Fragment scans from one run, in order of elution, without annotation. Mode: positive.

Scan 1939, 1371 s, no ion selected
peak_mz,INTENSITY (%)
692.889,15
693.423,55
749.667,63
764.841,6
778.783,32
796.834,29
804.836,80
806.626,40
807.917,6
812.833,10
815.732,31
816.648,91
817.783,100
818.501,9
819.083,10
820.021,6
820.668,72
821.750,31
832.580,34
833.918,10
839.000,66
859.583,25

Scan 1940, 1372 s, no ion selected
peak_mz,INTENSITY (%)
692.823,100
693.741,64
767.833,11
769.917,33
772.667,17
773.667,22
779.083,31
788.963,76
790.685,20
791.917,40
792.751,30
814.833,37
816.735,37
818.083,41
818.842,71
822.750,14
830.752,57
832.760,33
834.671,21
836.083,9
837.083,21
841.667,72

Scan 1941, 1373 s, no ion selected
peak_mz,INTENSITY (%)
692.682,90
693.500,48
771.667,23
773.639,8
774.917,5
788.917,20
790.417,19
790.920,27
805.917,25
806.844,48
814.839,28
815.930,26
816.878,59
818.000,5
819.500,14
821.000,14
821.917,6
832.860,100
835.167,4
835.777,11
848.833,11
860.750,6

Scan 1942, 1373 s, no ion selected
peak_mz,INTENSITY (%)
692.670,20
693.520,65
694.667,45
778.584,21
788.500,17
791.417,13
803.083,24
805.667,14
806.570,18
807.750,65
815.013,28
815.949,23
816.905,93
817.847,7
818.917,12
822.000,24
832.167,27
832.808,100
833.836,55
834.853,16
835.781,8
849.753,37

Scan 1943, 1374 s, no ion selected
peak_mz,INTENSITY (%)
692.827,54
693.692,27
694.921,7
735.001,35
780.000,6
788.850,42
790.818,29
794.083,7
804.839,15
805.869,24
806.840,52
809.870,33
815.757,11
816.417,7
816.927,100
817.796,12
818.614,27
822.837,36
834.523,40
836.836,40
849.167,11
857.759,14

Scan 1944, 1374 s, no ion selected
peak_mz,INTENSITY (%)
693.285,64
693.833,2
694.834,11
716.504,4
722.417,4
751.917,6
762.750,7
778.694,9
790.781,6
791.669,13
806.745,6
807.585,29
814.917,3
815.800,42
816.579,52
817.208,16
817.806,40
819.083,13
819.873,29
821.667,6
832.928,100
835.500,4

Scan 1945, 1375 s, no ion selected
peak_mz,INTENSITY (%)
692.820,79
694.692,47
751.587,38
766.417,14
768.000,2
777.333,3
778.418,26
790.931,16
792.933,10
804.959,7
805.585,14
807.863,23
808.917,15
814.583,4
816.792,100
817.583,6
818.831,42
819.845,19
820.694,42
832.824,13
834.834,20
836.044,14

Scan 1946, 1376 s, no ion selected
peak_mz,INTENSITY (%)
691.833,5
692.522,48
693.667,3
694.923,8
734.417,5
791.750,5
792.583,11
802.667,6
804.600,24
805.421,38
806.776,29
807.767,57
816.603,100
817.886,33
818.819,69
820.039,12
820.667,11
830.849,5
833.866,40
834.868,11
835.750,4

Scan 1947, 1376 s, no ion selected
peak_mz,INTENSITY (%)
692.758,39
693.675,14
705.333,27
770.083,7
777.898,100
778.500,5
786.681,23
804.796,31
805.751,34
806.750,13
807.917,14
808.833,5
809.652,31
816.937,49
817.637,18
819.083,6
819.604,43
821.500,26
832.667,11
833.667,3
834.970,69
835.667,9

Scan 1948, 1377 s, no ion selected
peak_mz,INTENSITY (%)
692.750,26
693.715,4
706.908,27
807.964,24
808.667,33
814.787,9
816.000,32
816.934,100
817.750,13
820.849,28
828.833,4
833.696,7
835.167,11

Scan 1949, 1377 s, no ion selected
peak_mz,INTENSITY (%)
692.604,7
776.934,2
777.501,9
780.833,4
804.947,30
808.417,10
811.752,17
816.705,100
817.608,17
818.842,25
821.388,18
823.000,15
825.667,11
832.820,55
833.698,4
834.833,4
835.732,20
836.502,13
850.662,9

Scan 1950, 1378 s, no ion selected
peak_mz,INTENSITY (%)
692.689,38
693.439,33
715.667,11
716.500,7
750.789,41
791.250,6
791.752,10
795.667,11
804.583,7
807.000,13
816.655,100
817.805,14
819.735,20
820.963,20
823.750,14
832.960,20
833.667,24
836.083,9

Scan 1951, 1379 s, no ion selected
peak_mz,INTENSITY (%)
692.796,16
693.669,24
694.583,24
712.254,38
796.000,45
805.583,14
806.425,38
807.000,30
807.833,24
816.001,39
816.673,100
817.804,15
819.407,88
820.806,71
833.919,22
834.800,26
835.999,39
836.918,55
841.917,11
849.667,41

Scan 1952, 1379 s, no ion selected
peak_mz,INTENSITY (%)
692.736,100
713.417,68
752.918,39
791.809,6
804.000,9
804.667,37
805.848,30
806.708,48
807.500,27
815.667,28
816.708,63
817.799,78
818.667,15
819.833,7
820.752,38
821.921,18
831.669,96
833.000,6
833.781,35
834.791,62
837.055,6
844.844,8

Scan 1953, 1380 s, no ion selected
peak_mz,INTENSITY (%)
693.008,5
693.833,3
749.667,31
750.667,7
778.738,49
792.253,34
795.593,11
797.667,6
805.000,13
806.805,59
816.877,100
818.004,11
823.333,6
832.804,54
834.095,25
835.083,24
836.502,22

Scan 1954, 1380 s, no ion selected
peak_mz,INTENSITY (%)
692.673,70
693.751,47
739.753,24
749.650,9
750.840,17
791.750,9
792.667,13
795.041,4
805.917,17
806.896,51
807.782,39
808.837,45
815.000,4
816.812,96
818.000,11
818.702,28
830.750,4
832.724,85
833.737,44
834.812,100

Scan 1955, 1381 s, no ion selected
peak_mz,INTENSITY (%)
629.584,17
692.574,53
693.634,34
694.584,64
695.828,40
716.750,12
735.667,12
748.834,13
750.500,17
762.750,29
767.752,31
790.798,43
804.860,32
806.171,44
807.918,38
816.762,100
817.853,34
819.583,18
820.875,14
822.834,32
824.088,48
835.500,13

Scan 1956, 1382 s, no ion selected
peak_mz,INTENSITY (%)
692.780,36
693.648,3
694.808,34
749.336,9
751.750,8
752.923,18
766.676,19
773.596,23
790.600,43
792.900,32
807.786,16
809.817,8
815.667,11
816.533,100
819.086,19
819.750,20
820.669,45
833.000,7
833.917,14
834.955,30
835.709,10
849.620,43

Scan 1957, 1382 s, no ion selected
peak_mz,INTENSITY (%)
692.684,51
693.694,51
766.417,6
779.558,25
780.833,6
789.667,15
790.762,24
791.920,18
802.591,7
805.752,14
806.732,25
808.951,26
816.698,78
817.881,100
818.839,33
821.583,7
822.089,14
830.833,4
832.967,35
833.667,13
834.750,7
837.750,5

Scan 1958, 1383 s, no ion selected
peak_mz,INTENSITY (%)
693.740,48
736.667,18
745.500,8
749.668,6
780.587,30
783.917,20
788.668,33
790.917,21
802.592,6
805.917,12
806.663,50
807.674,33
808.833,9
815.835,33
816.777,21
817.824,49
819.004,41
819.674,8
821.835,29
832.950,100
834.751,6
835.754,15

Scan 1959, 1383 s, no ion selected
peak_mz,INTENSITY (%)
659.917,35
692.723,45
693.668,61
694.333,19
721.668,19
723.751,69
791.722,66
796.917,32
801.838,39
803.833,21
804.419,45
808.596,30
816.756,86
818.750,20
819.252,60
820.833,28
822.500,38
826.667,43
829.786,66
833.192,43
834.821,100
835.840,31

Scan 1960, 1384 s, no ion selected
peak_mz,INTENSITY (%)
692.531,67
693.583,11
777.750,4
788.789,4
790.833,7
792.583,13
799.417,42
802.918,12
804.667,5
806.807,100
807.950,49
813.333,7
816.796,37
817.976,3
818.837,61
820.833,9
832.918,26
833.980,11
835.584,10
837.000,17

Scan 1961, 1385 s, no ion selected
peak_mz,INTENSITY (%)
692.819,25
735.003,15
735.833,4
748.833,4
749.834,7
750.751,10
751.417,6
752.667,7
796.667,6
803.834,18
805.000,21
806.709,18
808.750,4
816.838,100
817.647,13
818.752,5
820.500,6
821.839,2
833.583,23
834.530,20
862.751,8

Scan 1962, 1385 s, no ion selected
peak_mz,INTENSITY (%)
692.377,10
692.921,28
693.750,15
750.811,39
760.583,4
762.835,30
768.000,4
788.750,4
790.669,6
792.667,4
795.750,5
806.678,35
816.781,100
820.583,8
832.796,41
833.797,5
834.883,18
835.850,36
858.584,34
862.000,20
871.417,3
885.833,9

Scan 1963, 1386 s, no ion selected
peak_mz,INTENSITY (%)
692.565,99
693.500,10
705.584,24
723.417,25
752.667,25
762.674,43
778.833,35
795.406,17
796.667,53
802.601,57
806.750,12
807.834,15
809.751,10
816.563,100
817.866,53
819.501,33
820.917,17
821.924,34
823.833,12
832.620,47
833.917,32
835.932,61

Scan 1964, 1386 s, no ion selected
peak_mz,INTENSITY (%)
692.754,62
693.750,15
735.583,8
752.583,21
787.833,22
795.502,100
804.753,55
807.667,4
808.829,14
816.680,97
817.917,35
818.902,59
819.770,24
820.753,14
832.660,25
833.739,61
834.750,30
835.934,5

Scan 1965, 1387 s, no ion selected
peak_mz,INTENSITY (%)
692.850,24
790.932,39
791.637,77
804.549,25
805.923,13
806.985,60
809.253,73
816.755,57
817.653,58
818.728,100
819.419,25
820.417,2
820.917,3
832.722,45
834.500,15
836.917,18

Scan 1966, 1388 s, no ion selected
peak_mz,INTENSITY (%)
692.854,11
693.517,6
779.921,16
788.888,14
790.018,11
791.250,4
792.004,30
792.918,12
796.333,29
804.712,29
805.765,22
806.954,35
807.502,20
814.668,18
816.910,100
818.869,16
819.833,9
822.833,6
832.583,10
834.076,44
836.000,16
849.833,5

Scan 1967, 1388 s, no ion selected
peak_mz,INTENSITY (%)
692.575,100
693.765,29
764.420,18
767.837,33
775.917,35
777.667,39
783.187,3
793.667,7
795.543,4
800.838,16
805.667,51
806.719,25
808.000,7
810.048,25
816.805,51
817.905,38
818.834,29
821.083,13
830.584,18
832.167,12
832.750,16
834.785,75

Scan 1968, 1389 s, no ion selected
peak_mz,INTENSITY (%)
692.576,78
693.847,8
694.667,41
749.833,17
750.681,34
757.083,5
767.917,6
779.583,36
796.417,9
804.625,30
806.907,70
815.836,25
816.911,100
818.167,19
818.995,22
819.667,8
821.084,11
832.093,18
832.934,27
833.839,49
834.585,11
836.000,18

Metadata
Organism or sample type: Mus musculus
MS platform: TSQ Altis
Study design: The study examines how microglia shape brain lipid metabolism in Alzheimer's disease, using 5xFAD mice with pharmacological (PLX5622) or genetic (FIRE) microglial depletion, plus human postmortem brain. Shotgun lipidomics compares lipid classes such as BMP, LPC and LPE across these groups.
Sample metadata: material: cerebrum (brain); treatment: control diet (OpenStandard Diet); chromatography: None (Direct infusion); sample source: Cerebrum
Dataset: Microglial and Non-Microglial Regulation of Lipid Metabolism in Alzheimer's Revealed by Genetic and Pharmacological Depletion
